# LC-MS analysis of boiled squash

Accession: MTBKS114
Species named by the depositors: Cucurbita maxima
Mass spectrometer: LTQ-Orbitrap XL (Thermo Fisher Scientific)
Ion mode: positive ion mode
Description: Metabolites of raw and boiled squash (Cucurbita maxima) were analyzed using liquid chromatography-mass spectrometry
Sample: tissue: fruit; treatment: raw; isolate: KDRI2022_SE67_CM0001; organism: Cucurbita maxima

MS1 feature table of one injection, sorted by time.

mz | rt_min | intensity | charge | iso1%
484.275 | 17.94 | 1.5e5 | 1 | 23
610.234 | 17.94 | 8.8e4 | - | -
202.126 | 17.96 | 6.5e5 | 1 | 11
596.328 | 17.96 | 3.2e5 | 1 | 30
234.134 | 17.96 | 2.3e5 | 1 | 11
504.226 | 17.96 | 1.8e5 | - | -
148.953 | 17.96 | 1.6e5 | - | -
803.418 | 17.96 | 1.3e5 | 1 | 31
785.406 | 17.96 | 1.1e5 | - | -
672.287 | 17.96 | 1.1e5 | - | -
298.092 | 17.96 | 1.0e5 | - | -
676.275 | 17.99 | 2.0e5 | 1 | 32
291.156 | 17.99 | 1.5e5 | - | -
319.151 | 17.99 | 1.1e5 | - | -
400.217 | 18.02 | 1.1e5 | - | -
176.013 | 18.02 | 7.8e4 | - | -
474.218 | 18.05 | 1.6e5 | - | -
384.186 | 18.05 | 9.3e4 | - | -
702.297 | 18.05 | 7.3e4 | - | -
365.196 | 18.08 | 6.4e5 | 1 | 23
427.157 | 18.08 | 3.5e5 | 1 | 15
347.185 | 18.08 | 1.4e5 | - | -
319.190 | 18.08 | 1.3e5 | - | -
404.191 | 18.08 | 1.1e5 | - | -
707.297 | 18.08 | 9.3e4 | - | -
329.174 | 18.08 | 8.6e4 | - | -
567.241 | 18.08 | 8.4e4 | - | -
359.134 | 18.08 | 8.1e4 | - | -
197.081 | 18.08 | 7.5e4 | - | -
313.143 | 18.11 | 4.1e5 | 1 | 19
495.222 | 18.11 | 3.3e5 | 1 | 21
657.275 | 18.11 | 2.7e5 | 1 | 38
383.206 | 18.11 | 2.6e5 | 1 | 18
331.154 | 18.11 | 2.6e5 | 1 | 20
372.180 | 18.11 | 2.4e5 | 1 | 30
325.092 | 18.11 | 2.0e5 | - | -
702.333 | 18.11 | 1.8e5 | 1 | 31
379.139 | 18.11 | 1.6e5 | - | -
538.232 | 18.11 | 1.0e5 | - | -
679.257 | 18.11 | 8.9e4 | - | -
414.176 | 18.11 | 8.5e4 | - | -
511.217 | 18.11 | 8.0e4 | - | -
434.202 | 18.14 | 4.7e5 | 1 | 20
399.165 | 18.14 | 3.7e5 | 1 | 22
462.233 | 18.14 | 2.3e5 | 1 | 21
724.296 | 18.14 | 1.6e5 | - | -
237.112 | 18.14 | 1.4e5 | 1 | 19
439.157 | 18.14 | 1.3e5 | - | -
163.060 | 18.14 | 1.0e5 | - | -
333.206 | 18.17 | 5.8e5 | 1 | 22
340.196 | 18.17 | 5.6e5 | 1 | 14
295.139 | 18.17 | 4.9e5 | 1 | 11
295.129 | 18.17 | 3.8e5 | 1 | 16
576.338 | 18.17 | 3.7e5 | 1 | 29
370.171 | 18.17 | 3.0e5 | 1 | 15
174.149 | 18.17 | 2.3e5 | - | -
553.262 | 18.17 | 2.0e5 | 1 | 34
317.120 | 18.17 | 1.6e5 | - | -
506.223 | 18.17 | 1.4e5 | - | -
315.195 | 18.17 | 1.2e5 | - | -
188.110 | 18.17 | 1.1e5 | - | -
319.097 | 18.17 | 8.8e4 | - | -
225.148 | 18.20 | 2.7e5 | 1 | 13
531.280 | 18.20 | 1.2e5 | - | -
436.181 | 18.20 | 7.5e4 | - | -
564.301 | 18.22 | 4.4e5 | 1 | 25
349.201 | 18.22 | 2.7e5 | 1 | 21
144.982 | 18.25 | 6.4e5 | - | -
372.259 | 18.28 | 9.6e4 | - | -
187.133 | 18.31 | 1.8e5 | - | -
367.196 | 18.31 | 1.4e5 | - | -
408.180 | 18.31 | 1.4e5 | 1 | 14
412.254 | 18.31 | 1.3e5 | - | -
384.223 | 18.31 | 9.1e4 | - | -
422.165 | 18.31 | 9.0e4 | - | -
433.134 | 18.34 | 1.9e5 | - | -
205.143 | 18.34 | 7.3e4 | - | -
279.137 | 18.37 | 1.4e5 | - | -
344.134 | 18.43 | 2.3e5 | 1 | 19
562.286 | 18.43 | 1.4e5 | 1 | 29
365.196 | 18.43 | 9.0e4 | - | -
372.165 | 18.43 | 8.9e4 | - | -
439.217 | 18.43 | 7.8e4 | - | -
211.133 | 18.46 | 1.1e5 | - | -
408.223 | 18.46 | 9.8e4 | 1 | 16
147.044 | 18.46 | 9.3e4 | - | -
217.155 | 18.46 | 8.5e4 | - | -
496.204 | 18.46 | 8.4e4 | - | -
374.108 | 18.46 | 7.5e4 | - | -
584.255 | 18.49 | 1.0e5 | 1 | 21
269.102 | 18.52 | 1.5e5 | - | -
448.181 | 18.52 | 1.2e5 | - | -
222.076 | 18.54 | 1.9e5 | 1 | 8
401.155 | 18.54 | 8.6e4 | - | -
295.102 | 18.57 | 5.9e5 | 1 | 11
822.339 | 18.57 | 4.6e5 | 1 | 39
425.142 | 18.57 | 3.8e5 | 1 | 19
427.118 | 18.57 | 2.7e5 | 1 | 23
1011.434 | 18.57 | 2.0e5 | 1 | 51
221.057 | 18.57 | 1.6e5 | - | -
